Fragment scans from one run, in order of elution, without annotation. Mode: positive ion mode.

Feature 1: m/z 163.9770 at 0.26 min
85.0309 5
103.0321 4
104.0435 4
105.8474 1
120.9632 2
130.9975 3
162.1124 7
163.9769 100

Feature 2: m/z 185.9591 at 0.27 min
124.9996 4
126.0200 9
167.0216 24
168.0226 7
185.9581 100

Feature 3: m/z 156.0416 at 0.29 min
82.0540 4
83.0602 2
95.0613 4
97.0376 2
110.0704 100
111.0753 3
112.0533 2
132.9583 2
140.1083 2
156.0412 40

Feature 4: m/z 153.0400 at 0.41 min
79.0194 4
87.0766 3
106.0463 4
109.0638 2
128.9977 4
133.0172 5
136.0111 11
136.0380 4
148.9747 3
153.0388 100

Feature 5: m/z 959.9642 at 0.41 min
136.0598 11
231.0477 10
309.0981 8
348.0724 26
509.9562 8
612.9160 9
613.1595 13
614.1724 11
908.9850 8
959.9676 100

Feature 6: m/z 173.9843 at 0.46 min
111.9849 28
128.9901 31
129.9926 23
131.9296 24
132.9563 31
142.9527 44
147.0096 37
150.9668 47
155.9741 100
173.9824 65

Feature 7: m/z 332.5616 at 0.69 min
76.0377 12
84.0448 15
123.0545 66
124.0575 12
130.0474 20
136.0611 100
231.0388 24
258.9707 11
271.0051 11
309.8986 11

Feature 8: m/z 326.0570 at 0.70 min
84.0437 18
116.9904 13
136.0635 34
137.0374 15
145.9620 12
211.0762 28
219.0201 14
249.0215 20
320.9729 15
326.0561 100

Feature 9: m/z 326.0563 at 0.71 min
84.0452 8
130.0481 12
181.0678 6
183.0055 7
211.0686 8
257.0273 6
257.0768 8
272.0233 8
317.0409 6
326.0554 100

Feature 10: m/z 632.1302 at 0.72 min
185.0424 29
231.0399 62
356.0712 25
362.0413 25
363.0446 25
409.0789 37
506.1040 34
613.1595 100
614.1419 33
615.1500 25

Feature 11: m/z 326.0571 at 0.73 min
84.0428 9
130.0471 18
181.0562 13
201.0137 6
257.0788 8
275.0344 7
287.0001 6
317.0541 7
319.0634 8
326.0557 100

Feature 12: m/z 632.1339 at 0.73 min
177.0394 18
231.0401 19
235.0189 19
344.0150 14
355.0728 41
362.0313 14
484.1190 19
506.0966 14
613.1592 100
614.1610 28

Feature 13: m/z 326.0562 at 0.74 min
130.0481 5
181.0618 6
233.0180 7
239.0242 7
243.0079 5
257.0735 6
263.0135 4
272.0320 6
318.0422 8
326.0569 100

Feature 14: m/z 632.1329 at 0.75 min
191.0141 21
231.0533 21
345.0301 25
355.0685 39
362.0413 60
378.0056 21
409.0892 27
506.0898 34
613.1567 100
614.1570 41

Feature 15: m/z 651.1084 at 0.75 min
185.0419 12
231.0391 21
285.0417 13
294.9745 11
312.0594 15
362.0356 16
396.0197 19
518.4645 12
522.0593 10
651.1022 100

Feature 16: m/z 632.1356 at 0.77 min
136.0618 20
204.0912 22
231.0396 41
288.0687 23
355.0688 18
396.0198 26
506.0999 24
613.1596 100
614.1592 23
615.1616 19

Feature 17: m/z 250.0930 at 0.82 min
98.9744 20
136.0604 91
159.0025 9
174.9905 12
177.0077 8
188.9654 9
189.0050 18
202.9875 8
207.0167 36
250.0902 100

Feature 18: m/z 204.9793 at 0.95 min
98.9765 42
132.9601 21
139.9991 20
151.9726 23
158.9735 100
158.9962 80
163.0194 27
176.9855 45
177.0045 89
204.9762 20

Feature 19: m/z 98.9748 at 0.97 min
98.9741 100

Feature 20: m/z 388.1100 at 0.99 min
127.0395 10
130.0497 41
208.0609 16
307.0828 16
346.0889 16
370.1015 46
371.1007 14
379.1047 100
380.1097 17
388.1105 12

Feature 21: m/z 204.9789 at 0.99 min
98.9752 76
116.9863 32
132.9585 79
140.0022 21
158.9747 100
158.9954 61
163.0159 35
176.0195 25
176.9879 36
195.0152 27

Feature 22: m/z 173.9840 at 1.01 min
128.1086 12
128.9848 19
130.9635 16
132.9580 79
142.9559 22
150.9697 33
155.9536 20
155.9737 97
156.9558 16
173.9834 100

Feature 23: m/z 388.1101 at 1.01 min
130.0472 24
137.0583 12
177.0316 14
298.0207 10
346.0934 14
356.1082 19
370.1010 40
379.1058 100
380.1001 17
388.1134 16

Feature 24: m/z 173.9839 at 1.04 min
98.9844 13
102.9702 12
113.9588 11
132.9578 59
139.9467 13
142.9506 34
150.9667 51
155.9749 100
156.9596 34
173.9823 43

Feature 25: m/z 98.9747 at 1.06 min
98.9748 100

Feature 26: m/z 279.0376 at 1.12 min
98.9719 35
116.9893 15
158.9949 45
177.0057 100
195.0125 25
219.0251 25
237.0245 44
245.0783 19
251.0814 22
269.0535 16

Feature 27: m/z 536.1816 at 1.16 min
136.0602 43
137.0464 53
138.0491 6
268.1024 100
268.7808 3
269.0385 3
269.0881 23
270.0906 8
444.5312 3
528.7989 3

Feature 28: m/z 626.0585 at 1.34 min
136.0560 13
290.0004 29
297.1277 15
312.9219 10
404.0286 11
422.0403 13
457.9760 9
465.9853 15
623.0361 11
626.0576 100

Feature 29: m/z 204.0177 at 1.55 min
98.9749 59
116.9848 18
121.9648 20
132.9592 38
142.9563 21
144.9801 14
158.9745 100
163.0169 18
176.9890 51
180.9997 17

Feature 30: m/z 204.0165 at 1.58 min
98.9762 100
132.9553 74
144.9595 26
150.9676 27
158.9734 78
162.9886 36
163.9706 30
176.9809 32
177.0100 32
195.0122 29

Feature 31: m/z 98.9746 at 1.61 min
98.9463 4
98.9743 100
99.0415 3
99.1580 3

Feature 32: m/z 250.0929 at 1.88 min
98.9758 6
136.0614 77
137.0617 5
176.9836 2
189.0065 21
195.0295 3
207.0161 25
225.0270 5
232.0841 5
250.0904 100

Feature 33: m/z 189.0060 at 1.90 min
98.9749 100
100.9664 10
116.9664 12
116.9866 39
134.9963 10
143.0021 18
144.0664 11
161.0134 30
179.0231 9
189.0076 55

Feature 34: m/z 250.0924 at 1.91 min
136.0612 73
137.0644 4
158.9959 3
179.0206 3
186.0137 3
187.0123 3
189.0077 13
207.0190 15
208.0224 3
250.0926 100

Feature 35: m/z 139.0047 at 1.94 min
98.9747 100
114.8763 5
115.0127 16
116.9863 35
120.9926 22
134.9953 26
139.0029 18

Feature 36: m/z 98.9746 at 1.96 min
81.9607 3
98.9754 100

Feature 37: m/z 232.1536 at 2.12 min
85.0301 15
116.9673 12
125.0389 13
128.9823 18
142.9563 15
152.9401 12
154.0088 13
190.9641 12
191.9696 13
232.1528 100

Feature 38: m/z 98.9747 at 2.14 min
98.9746 100

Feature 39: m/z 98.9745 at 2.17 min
98.7844 2
98.9749 100
99.1412 4

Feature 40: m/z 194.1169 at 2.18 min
98.9763 19
132.9567 59
134.9603 20
142.9530 21
146.9876 20
151.9336 17
153.9798 27
156.9580 20
174.9698 37
194.1139 100

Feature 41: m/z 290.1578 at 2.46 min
83.0883 12
189.0093 22
201.0192 20
207.0136 31
212.9749 17
213.0770 17
227.9524 12
248.0069 12
270.9179 12
290.1573 100

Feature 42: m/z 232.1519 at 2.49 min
98.9636 14
99.9811 12
116.9618 12
144.9474 14
155.9798 10
168.9771 13
173.0801 11
192.9413 14
213.0435 10
232.1534 100

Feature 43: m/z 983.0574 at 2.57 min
321.9268 8
339.9385 8
677.9834 12
715.8301 8
789.9916 9
851.8201 9
872.4489 7
917.1419 8
922.0057 100
923.0263 15

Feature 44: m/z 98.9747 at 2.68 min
98.0570 2
98.9741 100

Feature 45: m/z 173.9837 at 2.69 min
84.9593 37
98.9735 21
100.9887 21
112.8557 21
128.9880 34
132.9577 74
150.9666 56
155.9713 100
165.0048 30
173.9859 97

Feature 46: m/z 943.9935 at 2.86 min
203.0494 6
227.0696 11
656.9274 6
675.7443 7
676.4659 8
764.5375 9
819.9268 7
833.4599 8
881.0168 7
943.9909 100

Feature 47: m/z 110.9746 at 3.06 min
77.9990 52
83.9961 26
87.0031 100
88.0079 18
96.0028 23
97.0093 18
110.9734 16

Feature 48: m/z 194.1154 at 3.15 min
84.0757 8
105.9892 8
121.0205 7
122.0588 7
132.9701 8
135.0432 28
153.9739 12
169.0079 9
171.9921 19
194.1172 100

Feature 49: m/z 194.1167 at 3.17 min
132.9612 6
135.0414 11
148.9863 9
149.0194 6
153.9773 16
171.9946 10
172.0759 7
182.1136 6
183.0710 6
194.1148 100

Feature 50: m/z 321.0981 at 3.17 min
84.0395 30
104.0728 20
130.0497 100
141.9957 20
230.0822 17
235.0107 19
246.1037 25
272.9385 17
291.0674 18
321.0937 37

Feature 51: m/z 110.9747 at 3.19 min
77.9992 20
86.9890 17
87.0049 100
90.0067 14
91.0183 15
91.9868 18
95.9906 15
99.0122 40
100.0256 16
110.9740 15

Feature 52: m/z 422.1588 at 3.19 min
76.0250 16
97.0599 22
145.0314 14
162.0271 18
179.0487 74
216.0414 18
308.0845 100
309.0880 20
322.1541 13
404.1422 17

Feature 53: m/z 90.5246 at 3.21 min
77.9988 62
78.0826 10
79.0001 13
79.0164 13
82.9972 22
87.0035 100
88.0025 10

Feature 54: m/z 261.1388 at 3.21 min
84.0848 20
98.9738 100
132.1025 40
139.9998 25
158.0119 23
158.9946 71
177.0027 56
195.0182 74
198.1096 60
219.0179 28

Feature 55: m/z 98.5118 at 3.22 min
77.9992 36
87.0055 100
88.0091 48
90.0084 43

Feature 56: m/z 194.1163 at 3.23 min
135.0444 58
140.9586 9
146.9940 14
147.1114 8
153.9817 39
163.0381 11
167.0361 22
171.9857 11
176.1437 14
194.1145 100

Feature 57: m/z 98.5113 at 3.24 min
79.5083 100
87.0021 64
87.5056 79
87.5283 90
98.5139 71

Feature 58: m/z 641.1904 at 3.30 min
177.0295 18
199.0747 12
228.0511 11
231.0460 29
316.1016 9
383.0936 11
390.0555 11
467.8809 12
512.1467 17
641.1909 100

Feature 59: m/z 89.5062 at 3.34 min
77.9989 31
83.9192 3
86.0069 16
87.0034 100

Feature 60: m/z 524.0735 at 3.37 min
136.0608 100
137.0550 31
348.0661 55
367.9284 16
428.0334 26
437.1674 18
476.1389 18
498.4921 49
507.4992 19
524.0782 37

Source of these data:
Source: Mus musculus
MS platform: maXis
Study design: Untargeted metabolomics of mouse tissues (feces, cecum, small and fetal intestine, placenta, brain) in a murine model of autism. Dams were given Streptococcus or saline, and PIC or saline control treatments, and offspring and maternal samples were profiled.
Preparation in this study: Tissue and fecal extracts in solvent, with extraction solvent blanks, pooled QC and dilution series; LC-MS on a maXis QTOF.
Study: CalTech murine model autism study
Repository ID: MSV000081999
